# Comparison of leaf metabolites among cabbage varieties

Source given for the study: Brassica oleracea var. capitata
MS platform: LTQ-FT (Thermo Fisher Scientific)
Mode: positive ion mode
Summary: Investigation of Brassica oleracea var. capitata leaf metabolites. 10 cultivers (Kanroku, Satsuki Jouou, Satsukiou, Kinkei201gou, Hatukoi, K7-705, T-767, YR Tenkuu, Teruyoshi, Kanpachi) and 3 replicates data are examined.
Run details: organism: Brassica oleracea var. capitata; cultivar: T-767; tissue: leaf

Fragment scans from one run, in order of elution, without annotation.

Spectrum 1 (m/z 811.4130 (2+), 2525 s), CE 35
mass=666.0776, height=12
mass=680.0558, height=46
mass=680.9437, height=12
mass=722.6271, height=9
mass=723.3964, height=4
mass=736.6232, height=100
mass=737.4593, height=22
mass=787.8630, height=8
mass=788.6174, height=13
mass=793.1812, height=8
mass=801.6851, height=6
mass=994.4053, height=4
mass=1065.5229, height=7
mass=1066.5623, height=5
mass=1164.5172, height=17
mass=1165.5608, height=10
mass=1221.5591, height=5
mass=1222.6074, height=5

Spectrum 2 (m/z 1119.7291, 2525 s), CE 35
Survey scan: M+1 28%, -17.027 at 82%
mass=447.3920, height=26
mass=722.5558, height=26
mass=764.7113, height=20
mass=777.5739, height=23
mass=810.2927, height=43
mass=873.7772, height=18
mass=876.5917, height=71
mass=877.6244, height=23
mass=910.5624, height=13
mass=961.7057, height=13
mass=1001.4902, height=66
mass=1006.0337, height=14
mass=1008.7839, height=39
mass=1055.2241, height=61
mass=1063.9573, height=23
mass=1075.6010, height=48
mass=1091.6116, height=100
mass=1092.2410, height=38

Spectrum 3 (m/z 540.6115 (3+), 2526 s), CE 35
mass=222.8639, height=17
mass=247.4535, height=14
mass=308.2068, height=16
mass=327.3986, height=47
mass=331.3596, height=23
mass=340.5283, height=15
mass=434.3822, height=14
mass=439.5342, height=23
mass=440.2857, height=26
mass=455.3240, height=13
mass=481.1622, height=79
mass=494.4772, height=25
mass=496.3395, height=13
mass=505.7280, height=83
mass=522.1828, height=100
mass=522.9290, height=54
mass=523.5840, height=13
mass=534.1420, height=34

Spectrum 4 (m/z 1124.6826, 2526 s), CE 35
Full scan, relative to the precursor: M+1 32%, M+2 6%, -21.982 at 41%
mass=863.4354, height=2
mass=864.5607, height=2
mass=994.5442, height=7
mass=995.6108, height=7
mass=1037.7258, height=4
mass=1038.6790, height=4
mass=1065.6719, height=85
mass=1066.6598, height=100
mass=1067.5923, height=2
mass=1095.6748, height=3
mass=1096.6562, height=4
mass=1105.6348, height=19
mass=1106.6219, height=26

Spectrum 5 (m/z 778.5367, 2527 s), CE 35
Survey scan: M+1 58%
mass=403.9385, height=9
mass=411.9758, height=10
mass=431.3696, height=5
mass=445.1628, height=6
mass=447.1683, height=20
mass=453.5527, height=7
mass=500.4164, height=100
mass=518.3972, height=86
mass=576.4212, height=12
mass=665.1065, height=18
mass=666.4432, height=17
mass=698.6096, height=10
mass=723.2870, height=8
mass=724.2733, height=5
mass=739.3410, height=30
mass=742.3087, height=12
mass=743.0464, height=16
mass=760.1988, height=23

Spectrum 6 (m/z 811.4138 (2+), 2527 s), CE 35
mass=665.7763, height=7
mass=666.5383, height=9
mass=680.1235, height=39
mass=681.0186, height=9
mass=722.4092, height=8
mass=723.1504, height=7
mass=727.7146, height=4
mass=736.6176, height=100
mass=737.4714, height=23
mass=788.3013, height=17
mass=793.1719, height=5
mass=801.7189, height=4
mass=1065.4766, height=7
mass=1164.5730, height=13
mass=1165.5781, height=11
mass=1166.6340, height=5
mass=1221.6379, height=7
mass=1222.5918, height=5

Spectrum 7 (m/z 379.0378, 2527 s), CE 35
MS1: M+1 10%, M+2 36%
mass=310.0763, height=43
mass=310.9741, height=100

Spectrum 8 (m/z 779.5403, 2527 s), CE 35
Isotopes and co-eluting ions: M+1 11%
mass=372.7607, height=22
mass=392.2924, height=23
mass=441.8499, height=27
mass=500.4438, height=100
mass=501.2739, height=94
mass=504.7440, height=40
mass=518.2773, height=59
mass=519.3167, height=40
mass=607.5496, height=50
mass=623.3409, height=24
mass=675.2272, height=20
mass=681.4434, height=32
mass=691.7637, height=22
mass=697.0211, height=22
mass=704.6372, height=61
mass=707.5885, height=26
mass=743.3347, height=50
mass=761.3397, height=46

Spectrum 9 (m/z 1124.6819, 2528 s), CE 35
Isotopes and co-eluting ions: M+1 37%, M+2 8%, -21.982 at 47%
mass=864.5995, height=2
mass=994.6144, height=4
mass=995.6355, height=8
mass=1037.7990, height=3
mass=1038.6682, height=3
mass=1065.6578, height=56
mass=1066.6216, height=100
mass=1096.6091, height=4
mass=1105.6549, height=12
mass=1106.6663, height=25

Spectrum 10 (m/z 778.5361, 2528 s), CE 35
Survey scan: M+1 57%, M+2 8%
mass=329.7367, height=10
mass=355.2438, height=7
mass=355.9580, height=27
mass=447.0895, height=7
mass=473.5256, height=14
mass=500.2953, height=100
mass=518.2716, height=33
mass=518.8952, height=14
mass=565.2039, height=7
mass=575.3442, height=7
mass=595.7449, height=9
mass=602.4890, height=12
mass=623.3221, height=9
mass=647.5574, height=14
mass=666.8463, height=10
mass=703.1407, height=15
mass=736.9662, height=8
mass=759.6013, height=18

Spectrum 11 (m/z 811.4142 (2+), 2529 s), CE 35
mass=665.8708, height=8
mass=666.6592, height=8
mass=680.1066, height=58
mass=681.0793, height=10
mass=722.9697, height=12
mass=727.7267, height=5
mass=736.5921, height=100
mass=737.4661, height=21
mass=788.1356, height=20
mass=793.2054, height=7
mass=794.0563, height=5
mass=801.7800, height=6
mass=994.4373, height=4
mass=1065.5083, height=7
mass=1066.4924, height=6
mass=1164.5354, height=15
mass=1165.5609, height=14
mass=1221.5736, height=6

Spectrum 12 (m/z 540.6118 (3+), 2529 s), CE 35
mass=181.1916, height=39
mass=241.4044, height=27
mass=327.1053, height=35
mass=353.1328, height=23
mass=406.6727, height=77
mass=417.2950, height=22
mass=425.5151, height=23
mass=444.0361, height=22
mass=469.4663, height=45
mass=470.1511, height=40
mass=484.2983, height=55
mass=496.5955, height=49
mass=522.3323, height=31
mass=523.3163, height=100
mass=580.2311, height=52
mass=736.4450, height=28
mass=801.4847, height=19
mass=808.5029, height=12

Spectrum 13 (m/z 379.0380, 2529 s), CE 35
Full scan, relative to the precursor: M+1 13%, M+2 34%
mass=310.0156, height=30
mass=311.0063, height=100

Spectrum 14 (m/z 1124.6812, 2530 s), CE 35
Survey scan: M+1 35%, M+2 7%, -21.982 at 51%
mass=863.4167, height=2
mass=994.5671, height=6
mass=995.6145, height=6
mass=1037.6874, height=2
mass=1038.7617, height=3
mass=1065.6658, height=76
mass=1066.6401, height=100
mass=1067.6896, height=2
mass=1095.7125, height=3
mass=1096.6613, height=4
mass=1105.6370, height=17
mass=1106.6279, height=26

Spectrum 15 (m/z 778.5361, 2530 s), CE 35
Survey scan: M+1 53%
mass=332.2606, height=18
mass=357.2807, height=24
mass=370.8877, height=15
mass=371.8735, height=14
mass=431.1406, height=26
mass=500.4210, height=100
mass=518.3658, height=88
mass=520.8567, height=36
mass=536.5657, height=16
mass=588.5358, height=14
mass=595.4872, height=32
mass=601.3231, height=67
mass=646.2015, height=14
mass=700.2855, height=31
mass=720.6256, height=29
mass=740.6620, height=33
mass=742.1733, height=60
mass=755.0740, height=20

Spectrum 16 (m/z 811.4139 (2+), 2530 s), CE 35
mass=666.1838, height=12
mass=679.7331, height=17
mass=680.4676, height=29
mass=722.6188, height=13
mass=736.6097, height=100
mass=737.5096, height=20
mass=788.2352, height=18
mass=788.9534, height=7
mass=793.1337, height=6
mass=793.8477, height=4
mass=994.4770, height=4
mass=1065.5171, height=6
mass=1066.4672, height=5
mass=1164.5176, height=12
mass=1165.5500, height=12
mass=1166.5769, height=5
mass=1221.6401, height=6
mass=1222.6069, height=5

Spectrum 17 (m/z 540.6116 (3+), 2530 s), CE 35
mass=189.3508, height=5
mass=238.3716, height=7
mass=340.2948, height=6
mass=397.4295, height=4
mass=407.2833, height=8
mass=443.3829, height=4
mass=461.3464, height=5
mass=482.3039, height=7
mass=498.2918, height=21
mass=510.1216, height=22
mass=524.9214, height=9
mass=526.0074, height=9
mass=626.1807, height=6
mass=666.5109, height=12
mass=680.1027, height=29
mass=736.3238, height=36
mass=736.9848, height=100
mass=808.7531, height=4

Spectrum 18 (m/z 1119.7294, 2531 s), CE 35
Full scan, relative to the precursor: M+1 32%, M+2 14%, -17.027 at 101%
mass=576.0708, height=34
mass=588.4506, height=10
mass=681.3982, height=22
mass=781.8077, height=19
mass=796.4958, height=17
mass=828.3467, height=29
mass=837.1544, height=45
mass=903.6011, height=30
mass=920.6177, height=46
mass=947.5634, height=12
mass=962.5931, height=22
mass=1015.8630, height=29
mass=1033.8484, height=45
mass=1061.7866, height=85
mass=1087.9221, height=31
mass=1090.5820, height=13
mass=1091.2548, height=36
mass=1092.0156, height=100

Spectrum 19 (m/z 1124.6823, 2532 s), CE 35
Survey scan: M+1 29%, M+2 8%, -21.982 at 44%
mass=863.4348, height=2
mass=994.6198, height=6
mass=995.6140, height=6
mass=1037.6277, height=2
mass=1038.6229, height=4
mass=1065.6089, height=79
mass=1066.6279, height=100
mass=1095.5994, height=3
mass=1096.7185, height=3
mass=1105.6707, height=19
mass=1106.6731, height=25

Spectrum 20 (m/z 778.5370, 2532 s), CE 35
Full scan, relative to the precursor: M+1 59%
mass=298.7373, height=8
mass=323.2534, height=10
mass=325.7611, height=9
mass=367.1789, height=11
mass=396.8521, height=10
mass=500.2884, height=100
mass=504.0718, height=19
mass=504.8130, height=16
mass=518.3512, height=51
mass=533.2162, height=9
mass=546.3731, height=9
mass=595.6841, height=21
mass=665.6439, height=22
mass=666.6017, height=11
mass=700.6583, height=13
mass=742.4864, height=24
mass=759.6497, height=44
mass=760.3079, height=35

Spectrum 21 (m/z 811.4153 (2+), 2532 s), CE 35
mass=666.1197, height=16
mass=680.1507, height=54
mass=680.9241, height=11
mass=722.2327, height=4
mass=722.9700, height=11
mass=727.9752, height=7
mass=736.7007, height=100
mass=737.4834, height=35
mass=787.9712, height=7
mass=788.6364, height=21
mass=793.6910, height=13
mass=1065.4731, height=7
mass=1066.5375, height=7
mass=1164.4631, height=11
mass=1165.5409, height=18
mass=1166.6646, height=4
mass=1221.5438, height=5
mass=1222.5249, height=11

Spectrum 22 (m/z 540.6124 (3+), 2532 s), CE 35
mass=217.1345, height=22
mass=240.2627, height=4
mass=259.1484, height=7
mass=278.2366, height=9
mass=327.2460, height=53
mass=340.4470, height=47
mass=399.3596, height=23
mass=425.5956, height=18
mass=431.7642, height=7
mass=435.0447, height=6
mass=448.2937, height=5
mass=458.5740, height=13
mass=471.9555, height=30
mass=510.4295, height=8
mass=522.6727, height=38
mass=531.6910, height=25
mass=679.9815, height=9
mass=736.2888, height=100

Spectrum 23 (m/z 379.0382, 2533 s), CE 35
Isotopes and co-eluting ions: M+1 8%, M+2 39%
mass=309.9282, height=31
mass=310.9321, height=100

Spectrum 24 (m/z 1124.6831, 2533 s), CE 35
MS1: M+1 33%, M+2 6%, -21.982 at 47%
mass=863.5026, height=3
mass=864.5072, height=2
mass=994.5645, height=7
mass=995.6008, height=7
mass=1037.6467, height=2
mass=1038.6333, height=4
mass=1065.6606, height=78
mass=1066.6051, height=100
mass=1067.6682, height=2
mass=1095.5596, height=2
mass=1096.7107, height=4
mass=1105.7686, height=22
mass=1106.6843, height=20

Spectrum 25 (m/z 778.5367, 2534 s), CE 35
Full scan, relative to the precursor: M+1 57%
mass=277.0705, height=10
mass=338.9977, height=13
mass=425.1562, height=24
mass=430.2248, height=9
mass=431.0754, height=17
mass=500.2393, height=100
mass=500.9733, height=10
mass=504.4791, height=13
mass=518.2505, height=60
mass=521.3411, height=10
mass=582.3026, height=13
mass=592.6379, height=17
mass=615.4220, height=31
mass=665.7161, height=23
mass=666.5576, height=28
mass=708.7095, height=8
mass=734.5372, height=8
mass=741.7889, height=16

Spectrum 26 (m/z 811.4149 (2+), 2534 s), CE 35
mass=666.1879, height=16
mass=679.7966, height=26
mass=680.4689, height=36
mass=722.3279, height=5
mass=723.0476, height=12
mass=728.1553, height=5
mass=736.6890, height=100
mass=737.4908, height=26
mass=788.2217, height=22
mass=789.0668, height=5
mass=793.1238, height=6
mass=793.9842, height=6
mass=1065.5183, height=8
mass=1066.4686, height=6
mass=1164.5272, height=13
mass=1165.5991, height=13
mass=1221.5942, height=6
mass=1222.5903, height=7

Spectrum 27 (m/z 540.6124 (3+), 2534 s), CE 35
mass=221.2044, height=6
mass=232.0838, height=11
mass=241.4195, height=9
mass=283.3942, height=39
mass=312.4099, height=5
mass=327.1912, height=21
mass=340.4478, height=100
mass=355.1537, height=10
mass=366.3677, height=11
mass=386.0782, height=18
mass=456.4344, height=8
mass=504.2431, height=12
mass=509.6143, height=14
mass=522.4963, height=16
mass=523.3193, height=13
mass=672.4423, height=10
mass=698.8629, height=10
mass=736.5754, height=19

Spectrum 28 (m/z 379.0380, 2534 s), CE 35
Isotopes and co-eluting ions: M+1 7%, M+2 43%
mass=310.0104, height=30
mass=310.9803, height=100

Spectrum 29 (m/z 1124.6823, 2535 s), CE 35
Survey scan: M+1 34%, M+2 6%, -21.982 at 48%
mass=949.6793, height=2
mass=994.5867, height=4
mass=995.6222, height=7
mass=1038.6938, height=3
mass=1065.6140, height=50
mass=1066.6177, height=100
mass=1096.7848, height=4
mass=1105.7190, height=11
mass=1106.6681, height=23

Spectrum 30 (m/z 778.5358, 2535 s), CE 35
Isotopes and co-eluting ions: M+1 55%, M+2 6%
mass=251.0951, height=8
mass=324.7454, height=7
mass=355.1046, height=27
mass=356.9442, height=10
mass=481.4506, height=14
mass=500.4411, height=100
mass=502.8473, height=11
mass=505.1243, height=18
mass=518.3310, height=98
mass=599.3699, height=8
mass=637.5263, height=9
mass=665.8635, height=22
mass=666.5854, height=5
mass=680.5073, height=25
mass=700.4378, height=6
mass=716.4769, height=10
mass=742.6206, height=49
mass=760.9120, height=6

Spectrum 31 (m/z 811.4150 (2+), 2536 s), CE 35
mass=665.9801, height=7
mass=666.6771, height=9
mass=680.1483, height=54
mass=681.0082, height=13
mass=722.6591, height=11
mass=723.4615, height=4
mass=727.8898, height=5
mass=736.6429, height=100
mass=737.4656, height=22
mass=788.2402, height=21
mass=789.0656, height=5
mass=793.3122, height=4
mass=1065.4797, height=9
mass=1066.5159, height=6
mass=1164.5029, height=16
mass=1165.5480, height=17
mass=1221.5100, height=4
mass=1222.5392, height=6

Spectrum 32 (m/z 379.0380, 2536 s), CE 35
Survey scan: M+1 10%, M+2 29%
mass=310.0012, height=32
mass=310.9630, height=100

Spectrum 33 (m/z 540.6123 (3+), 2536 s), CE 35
mass=197.3996, height=3
mass=283.2341, height=20
mass=300.2902, height=4
mass=327.1358, height=11
mass=340.4153, height=100
mass=396.3845, height=2
mass=427.4478, height=3
mass=441.2598, height=2
mass=466.4764, height=3
mass=469.1909, height=2
mass=504.2954, height=3
mass=511.9746, height=2
mass=522.3004, height=6
mass=523.2892, height=7
mass=736.3616, height=20

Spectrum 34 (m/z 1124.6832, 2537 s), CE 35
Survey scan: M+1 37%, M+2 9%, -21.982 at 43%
mass=863.5460, height=2
mass=994.5486, height=5
mass=995.6685, height=8
mass=1037.6562, height=2
mass=1038.6464, height=4
mass=1065.7963, height=89
mass=1066.6610, height=100
mass=1067.7188, height=2
mass=1095.5988, height=3
mass=1096.7089, height=4
mass=1105.7064, height=16
mass=1106.6704, height=29

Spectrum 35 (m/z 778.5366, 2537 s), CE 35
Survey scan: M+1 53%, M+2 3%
mass=239.2178, height=15
mass=446.8956, height=14
mass=452.3578, height=36
mass=454.6819, height=27
mass=500.3793, height=100
mass=518.2800, height=64
mass=521.3419, height=8
mass=593.3420, height=24
mass=595.5197, height=49
mass=611.5919, height=12
mass=660.9507, height=20
mass=666.6172, height=60
mass=707.7514, height=25
mass=719.5475, height=22
mass=731.8123, height=9
mass=742.2615, height=26
mass=759.4813, height=17
mass=761.1117, height=11

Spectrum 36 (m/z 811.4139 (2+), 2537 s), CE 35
mass=666.0381, height=18
mass=679.7284, height=29
mass=680.4728, height=47
mass=722.6980, height=16
mass=736.3311, height=75
mass=737.0291, height=100
mass=788.1602, height=30
mass=789.0339, height=7
mass=793.1763, height=9
mass=793.8882, height=7
mass=994.4715, height=5
mass=1065.5559, height=10
mass=1066.4941, height=7
mass=1164.5361, height=21
mass=1165.5773, height=19
mass=1166.5665, height=5
mass=1221.5134, height=10
mass=1222.5245, height=7

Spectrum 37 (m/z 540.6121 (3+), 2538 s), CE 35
mass=283.4692, height=12
mass=340.3456, height=100
mass=366.4955, height=5
mass=497.8383, height=3

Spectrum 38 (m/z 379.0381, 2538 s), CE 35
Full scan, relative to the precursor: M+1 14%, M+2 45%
mass=310.0146, height=31
mass=310.9916, height=100

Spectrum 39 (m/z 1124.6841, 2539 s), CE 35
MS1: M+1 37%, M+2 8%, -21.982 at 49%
mass=994.6047, height=7
mass=995.6390, height=7
mass=1037.6498, height=3
mass=1038.6294, height=4
mass=1065.6947, height=86
mass=1066.6287, height=100
mass=1095.5870, height=3
mass=1096.6958, height=4
mass=1105.6670, height=16
mass=1106.6250, height=27

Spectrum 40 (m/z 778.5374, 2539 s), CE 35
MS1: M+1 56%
mass=281.9200, height=36
mass=339.3812, height=16
mass=420.2325, height=11
mass=429.1859, height=100
mass=482.9501, height=26
mass=500.4913, height=57
mass=518.2076, height=74
mass=535.4564, height=22
mass=568.2290, height=18
mass=606.6637, height=17
mass=638.7668, height=22
mass=656.4670, height=20
mass=665.5181, height=38
mass=679.9663, height=41
mass=728.7757, height=14
mass=735.5595, height=12
mass=741.9465, height=14
mass=760.5538, height=41

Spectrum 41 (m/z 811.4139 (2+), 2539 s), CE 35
mass=666.1411, height=15
mass=679.7975, height=28
mass=680.4099, height=27
mass=681.0206, height=8
mass=722.6212, height=13
mass=728.1804, height=5
mass=736.6175, height=100
mass=737.4542, height=18
mass=787.8502, height=11
mass=788.4943, height=15
mass=793.1602, height=6
mass=793.9598, height=4
mass=801.8998, height=7
mass=1065.4703, height=7
mass=1164.5052, height=17
mass=1165.5714, height=12
mass=1221.5752, height=7
mass=1222.6528, height=6

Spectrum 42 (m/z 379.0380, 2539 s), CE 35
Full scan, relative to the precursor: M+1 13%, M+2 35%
mass=310.0132, height=30
mass=310.9931, height=100

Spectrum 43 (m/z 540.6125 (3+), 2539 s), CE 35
mass=283.4501, height=13
mass=340.3999, height=100
mass=366.4324, height=2
mass=522.5125, height=4

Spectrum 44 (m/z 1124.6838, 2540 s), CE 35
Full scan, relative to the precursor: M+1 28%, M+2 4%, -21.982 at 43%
mass=994.6287, height=4
mass=995.5884, height=6
mass=1038.6968, height=4
mass=1065.6122, height=46
mass=1066.6222, height=100
mass=1067.7861, height=2
mass=1096.7524, height=4
mass=1105.8151, height=14
mass=1106.6840, height=22

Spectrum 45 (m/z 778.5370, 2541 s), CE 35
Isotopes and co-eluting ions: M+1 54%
mass=261.1407, height=9
mass=281.2939, height=16
mass=283.8101, height=7
mass=491.2793, height=11
mass=500.4539, height=86
mass=504.5658, height=7
mass=518.3675, height=100
mass=521.0159, height=10
mass=524.6113, height=16
mass=620.6355, height=21
mass=640.3837, height=7
mass=666.2145, height=17
mass=680.5048, height=15
mass=700.2927, height=10
mass=718.4117, height=16
mass=741.5262, height=14
mass=742.5552, height=12
mass=758.4394, height=35

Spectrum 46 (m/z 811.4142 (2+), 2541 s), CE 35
mass=666.1033, height=14
mass=680.0934, height=52
mass=681.0238, height=11
mass=722.6779, height=12
mass=727.8230, height=6
mass=736.6337, height=100
mass=737.4691, height=21
mass=787.8518, height=8
mass=788.5973, height=20
mass=793.2430, height=5
mass=793.9976, height=8
mass=801.8442, height=6
mass=1065.5233, height=6
mass=1164.5308, height=16
mass=1165.5450, height=13
mass=1166.5190, height=4
mass=1221.5464, height=7
mass=1222.5760, height=5

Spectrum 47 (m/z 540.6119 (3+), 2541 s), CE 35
mass=283.3930, height=9
mass=340.3968, height=100
mass=522.7092, height=3
mass=923.6204, height=2

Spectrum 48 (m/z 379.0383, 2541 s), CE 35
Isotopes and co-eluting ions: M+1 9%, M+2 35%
mass=309.9911, height=31
mass=310.9591, height=100

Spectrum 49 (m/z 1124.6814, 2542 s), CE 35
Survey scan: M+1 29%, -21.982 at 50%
mass=863.5210, height=2
mass=994.5811, height=7
mass=995.5848, height=6
mass=1037.6379, height=4
mass=1038.6226, height=3
mass=1065.6472, height=100
mass=1066.6375, height=85
mass=1095.6560, height=3
mass=1096.6750, height=3
mass=1105.6881, height=22
mass=1106.6671, height=21

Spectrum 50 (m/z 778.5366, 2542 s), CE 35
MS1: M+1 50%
mass=268.8954, height=5
mass=282.1628, height=10
mass=372.1295, height=5
mass=430.9709, height=12
mass=499.4096, height=5
mass=500.3809, height=100
mass=512.4401, height=10
mass=518.2808, height=45
mass=521.0390, height=7
mass=570.7883, height=12
mass=608.4168, height=6
mass=609.5927, height=7
mass=665.1524, height=5
mass=682.7667, height=5
mass=700.3256, height=12
mass=742.4319, height=9
mass=744.4136, height=11
mass=760.1668, height=23

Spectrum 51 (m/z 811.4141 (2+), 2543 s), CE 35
mass=666.1077, height=20
mass=680.1417, height=68
mass=680.9290, height=15
mass=722.7355, height=19
mass=723.5491, height=7
mass=727.7701, height=7
mass=736.3704, height=96
mass=737.0569, height=100
mass=788.1205, height=32
mass=788.9033, height=7
mass=793.2061, height=11
mass=794.0511, height=9
mass=801.7355, height=9
mass=1065.4895, height=11
mass=1164.5654, height=21
mass=1165.5627, height=19
mass=1221.6047, height=6
mass=1222.5635, height=10

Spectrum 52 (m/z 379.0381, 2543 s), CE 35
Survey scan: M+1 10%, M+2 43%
mass=309.9939, height=31
mass=310.9554, height=100

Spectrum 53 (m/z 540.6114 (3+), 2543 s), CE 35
mass=283.4318, height=10
mass=300.3237, height=5
mass=340.3930, height=100
mass=736.3044, height=4

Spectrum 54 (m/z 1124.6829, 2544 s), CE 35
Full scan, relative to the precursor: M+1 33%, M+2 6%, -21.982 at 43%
mass=864.5498, height=2
mass=994.6553, height=6
mass=995.6173, height=7
mass=1037.8016, height=2
mass=1038.7014, height=4
mass=1065.6321, height=64
mass=1066.5996, height=100
mass=1095.6178, height=3
mass=1096.6393, height=4
mass=1105.6965, height=14
mass=1106.6594, height=25

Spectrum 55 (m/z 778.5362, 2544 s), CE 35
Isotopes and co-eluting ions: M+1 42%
mass=281.9429, height=13
mass=357.3847, height=19
mass=382.1203, height=21
mass=500.4718, height=100
mass=518.1984, height=21
mass=549.1922, height=17
mass=557.9809, height=12
mass=567.5965, height=9
mass=595.4902, height=42
mass=616.8380, height=15
mass=647.4797, height=12
mass=665.0115, height=10
mass=666.8040, height=20
mass=700.5167, height=9
mass=702.5032, height=12
mass=732.3875, height=15
mass=759.9553, height=47
mass=760.5648, height=24

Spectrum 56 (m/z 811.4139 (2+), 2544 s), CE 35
mass=666.1589, height=13
mass=680.1376, height=46
mass=680.9490, height=10
mass=722.3774, height=6
mass=723.0496, height=7
mass=727.7737, height=4
mass=736.6044, height=100
mass=737.4659, height=20
mass=788.2225, height=16
mass=788.9561, height=5
mass=793.2094, height=6
mass=794.1184, height=4
mass=801.7617, height=4
mass=1065.4573, height=6
mass=1164.5758, height=14
mass=1165.5979, height=11
mass=1221.4569, height=5
mass=1222.5044, height=5

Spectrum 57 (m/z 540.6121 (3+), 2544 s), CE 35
mass=283.3294, height=24
mass=300.2067, height=2
mass=340.2764, height=100
mass=422.1992, height=2

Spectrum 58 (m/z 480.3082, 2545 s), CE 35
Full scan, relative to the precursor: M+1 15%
mass=339.3397, height=100
mass=419.1820, height=10
mass=462.1316, height=98

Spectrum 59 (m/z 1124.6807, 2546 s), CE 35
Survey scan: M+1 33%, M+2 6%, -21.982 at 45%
mass=863.4954, height=2
mass=864.4952, height=2
mass=994.5463, height=6
mass=995.5988, height=7
mass=1037.6696, height=2
mass=1038.6306, height=4
mass=1065.6421, height=65
mass=1066.6165, height=100
mass=1095.5779, height=3
mass=1096.6086, height=4
mass=1105.6456, height=16
mass=1106.6532, height=24

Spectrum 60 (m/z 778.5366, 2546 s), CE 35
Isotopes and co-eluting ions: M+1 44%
mass=282.8186, height=15
mass=408.1132, height=13
mass=486.5046, height=20
mass=500.2890, height=100
mass=518.2829, height=56
mass=523.1551, height=17
mass=593.3683, height=12
mass=606.2410, height=28
mass=613.6627, height=17
mass=616.5024, height=23
mass=646.8697, height=15
mass=666.8021, height=43
mass=700.4406, height=19
mass=704.3890, height=12
mass=714.4384, height=17
mass=718.5651, height=16
mass=742.2545, height=14
mass=760.5139, height=40

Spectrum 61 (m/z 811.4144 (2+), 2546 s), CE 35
mass=666.2545, height=14
mass=680.3542, height=64
mass=723.0655, height=14
mass=727.9937, height=5
mass=736.7456, height=100
mass=737.4502, height=31
mass=780.2742, height=4
mass=788.4952, height=29
mass=793.5726, height=11
mass=802.1352, height=7
mass=995.5142, height=5
mass=1065.4441, height=5
mass=1066.4550, height=9
mass=1164.5530, height=15
mass=1165.5210, height=17
mass=1166.5627, height=4
mass=1221.7468, height=6
mass=1222.7107, height=8

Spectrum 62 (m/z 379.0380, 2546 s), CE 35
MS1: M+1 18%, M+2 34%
mass=310.0034, height=31
mass=310.9858, height=100

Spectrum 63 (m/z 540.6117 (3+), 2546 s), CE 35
mass=271.3134, height=3
mass=283.4760, height=7
mass=327.1201, height=2
mass=340.2839, height=41
mass=341.2281, height=7
mass=479.5081, height=3
mass=484.3740, height=3
mass=491.4255, height=23
mass=497.8173, height=5
mass=498.4299, height=2
mass=509.6523, height=32
mass=523.2249, height=6
mass=525.8396, height=14
mass=582.9598, height=3
mass=627.3882, height=4
mass=680.4983, height=6
mass=736.2766, height=38
mass=736.9257, height=100

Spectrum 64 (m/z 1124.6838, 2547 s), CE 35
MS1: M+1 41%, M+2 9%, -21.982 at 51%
mass=994.6738, height=4
mass=995.5388, height=7
mass=1038.5986, height=5
mass=1065.8894, height=43
mass=1066.6780, height=100
mass=1067.5544, height=2
mass=1096.7268, height=3
mass=1105.6266, height=7
mass=1106.6240, height=24

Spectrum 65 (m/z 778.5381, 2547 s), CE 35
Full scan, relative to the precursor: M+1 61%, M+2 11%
mass=298.7719, height=11
mass=421.1428, height=11
mass=434.2606, height=16
mass=469.4274, height=10
mass=500.2650, height=100
mass=511.5347, height=12
mass=518.4577, height=90
mass=580.7291, height=19
mass=593.5881, height=27
mass=595.5825, height=31
mass=610.5057, height=20
mass=680.4189, height=21
mass=699.8819, height=10
mass=700.5876, height=39
mass=717.2936, height=35
mass=741.5821, height=16
mass=759.6992, height=27
mass=760.5884, height=21

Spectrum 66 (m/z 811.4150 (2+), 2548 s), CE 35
mass=308.2048, height=3
mass=666.1440, height=12
mass=679.8146, height=15
mass=680.4975, height=49
mass=681.4798, height=4
mass=723.1164, height=10
mass=736.6777, height=100
mass=737.4857, height=29
mass=787.8127, height=5
mass=788.5228, height=18
mass=793.5459, height=6
mass=801.9236, height=4
mass=1065.4841, height=6
mass=1066.4951, height=7
mass=1164.5676, height=13
mass=1165.5913, height=16
mass=1221.8092, height=7
mass=1222.6472, height=5

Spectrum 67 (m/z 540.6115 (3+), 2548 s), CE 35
mass=283.4598, height=8
mass=340.4351, height=23
mass=341.2878, height=7
mass=362.0818, height=4
mass=406.8633, height=3
mass=422.3022, height=5
mass=456.2386, height=4
mass=482.2609, height=3
mass=483.6616, height=3
mass=491.4598, height=19
mass=498.3596, height=3
mass=523.1165, height=9
mass=524.0247, height=4
mass=583.3381, height=4
mass=611.8005, height=3
mass=680.4976, height=8
mass=736.7797, height=100
mass=1066.3153, height=4

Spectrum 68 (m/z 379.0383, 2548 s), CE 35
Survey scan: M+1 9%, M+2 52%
mass=310.0469, height=36
mass=310.9753, height=100

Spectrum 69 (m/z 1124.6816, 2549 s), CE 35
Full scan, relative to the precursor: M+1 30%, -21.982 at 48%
mass=863.4901, height=2
mass=864.6084, height=2
mass=994.5693, height=7
mass=995.6011, height=7
mass=1037.6580, height=4
mass=1038.6300, height=4
mass=1065.6334, height=88
mass=1066.6055, height=100
mass=1095.5730, height=3
mass=1096.6907, height=4
mass=1105.6682, height=21
mass=1106.6716, height=25

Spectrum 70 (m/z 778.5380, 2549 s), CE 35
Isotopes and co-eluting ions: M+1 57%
mass=326.9272, height=6
mass=359.2838, height=7
mass=412.2879, height=6
mass=483.3931, height=6
mass=500.3084, height=100
mass=502.9376, height=11
mass=507.1166, height=11
mass=518.2474, height=32
mass=616.1810, height=30
mass=620.7452, height=5
mass=637.5550, height=14
mass=687.2200, height=7
mass=699.6065, height=5
mass=700.4654, height=18
mass=732.3954, height=5
mass=733.9924, height=16
mass=754.7153, height=13
mass=760.5269, height=15

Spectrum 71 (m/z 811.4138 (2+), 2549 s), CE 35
mass=666.1619, height=11
mass=679.7499, height=21
mass=680.5172, height=36
mass=722.7060, height=13
mass=727.7933, height=3
mass=736.6325, height=100
mass=737.4499, height=19
mass=788.1749, height=17
mass=789.0449, height=4
mass=793.5782, height=8
mass=801.8075, height=6
mass=994.4323, height=4
mass=1065.3821, height=5
mass=1066.4316, height=4
mass=1164.5100, height=11
mass=1165.5620, height=13
mass=1166.5453, height=5
mass=1221.6646, height=5

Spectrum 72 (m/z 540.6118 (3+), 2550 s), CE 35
mass=177.1812, height=8
mass=199.3098, height=6
mass=275.2697, height=16
mass=283.1653, height=41
mass=287.2056, height=9
mass=311.9276, height=11
mass=329.5113, height=16
mass=340.2137, height=100
mass=378.0714, height=44
mass=415.1786, height=8
mass=422.6077, height=12
mass=448.2231, height=7
mass=452.6132, height=8
mass=508.2573, height=10
mass=513.4445, height=15
mass=522.5695, height=32
mass=542.3605, height=9
mass=679.9498, height=8

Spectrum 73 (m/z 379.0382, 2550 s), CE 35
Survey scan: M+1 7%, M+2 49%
mass=309.9743, height=33
mass=310.9465, height=100

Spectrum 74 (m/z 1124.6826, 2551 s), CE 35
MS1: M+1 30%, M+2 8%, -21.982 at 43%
mass=864.5699, height=2
mass=994.5571, height=4
mass=995.5713, height=6
mass=1037.9088, height=2
mass=1038.6631, height=3
mass=1065.6722, height=42
mass=1066.5991, height=100
mass=1067.6920, height=2
mass=1096.6301, height=4
mass=1105.7240, height=10
mass=1106.7292, height=25
